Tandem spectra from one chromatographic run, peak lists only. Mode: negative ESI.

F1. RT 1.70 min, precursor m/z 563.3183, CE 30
w, up to 10%: 229.198,258.070,347.261. m, 10 to 50%: 253.093. s, over 50%: 283.242,327.234.

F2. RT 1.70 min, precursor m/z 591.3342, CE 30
w, up to 10%: 80.920,514.309. m, 10 to 50%: 253.090,273.184,275.070,564.313,591.342. s, over 50%: 355.188,564.332.

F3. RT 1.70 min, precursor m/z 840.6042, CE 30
w, up to 10%: 766.513,837.901. m, 10 to 50%: 719.474,766.525,766.553,766.587,779.581,840.602. s, over 50%: 780.593.

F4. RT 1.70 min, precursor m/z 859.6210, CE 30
w, up to 10%: 349.203,631.330,780.578,780.597,780.632,785.599,808.649. m, 10 to 50%: 61.989,785.571,794.624. s, over 50%: 859.627.

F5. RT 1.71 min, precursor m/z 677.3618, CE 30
m, 10 to 50%: 505.298. s, over 50%: 123.091,165.057.

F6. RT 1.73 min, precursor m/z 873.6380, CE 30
w, up to 10%: 769.605,810.655,813.656,823.604. s, over 50%: 61.988,873.639.

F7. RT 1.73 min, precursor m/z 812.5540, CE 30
w, up to 10%: 628.578,630.589,631.586,650.601,738.488,738.503,738.519,785.529,785.552,794.537,808.589,808.656. m, 10 to 50%: 632.594,752.567,808.627. s, over 50%: 812.561.

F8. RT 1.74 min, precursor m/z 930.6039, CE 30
w, up to 10%: 750.539. m, 10 to 50%: 327.232,397.134,674.346,930.605. s, over 50%: 856.577.

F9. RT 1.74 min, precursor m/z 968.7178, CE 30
w, up to 10%: 303.234,398.148,415.159,502.370,655.330,780.594,894.726,908.525,908.654,909.639,936.580,968.726. m, 10 to 50%: 275.200,409.300,632.318,656.350,674.335,796.657,849.620,908.552,932.561. s, over 50%: 894.683.

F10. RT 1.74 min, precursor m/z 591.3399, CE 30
w, up to 10%: 75.006,78.920,564.296,564.356. m, 10 to 50%: 253.085,275.064,355.184. s, over 50%: 564.331,591.345.

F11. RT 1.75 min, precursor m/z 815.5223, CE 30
w, up to 10%: 630.577,782.622. m, 10 to 50%: 755.587,815.515. s, over 50%: 810.644.

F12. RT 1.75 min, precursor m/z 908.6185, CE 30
m, 10 to 50%: 141.012,327.233,379.118,631.354,632.333,845.598,845.621. s, over 50%: 275.207,397.134,656.330,782.602,818.602,856.587.

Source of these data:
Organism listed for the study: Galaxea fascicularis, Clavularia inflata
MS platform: ABI Sciex 6600 TripleTOF
Preparation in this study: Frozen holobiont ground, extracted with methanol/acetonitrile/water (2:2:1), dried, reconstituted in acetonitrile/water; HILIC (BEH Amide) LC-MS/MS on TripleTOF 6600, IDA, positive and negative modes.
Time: 72 h
Material: whole coral holobiont
Method: HILIC, negative mode
Treatment: heat stress (33 °C)
Title: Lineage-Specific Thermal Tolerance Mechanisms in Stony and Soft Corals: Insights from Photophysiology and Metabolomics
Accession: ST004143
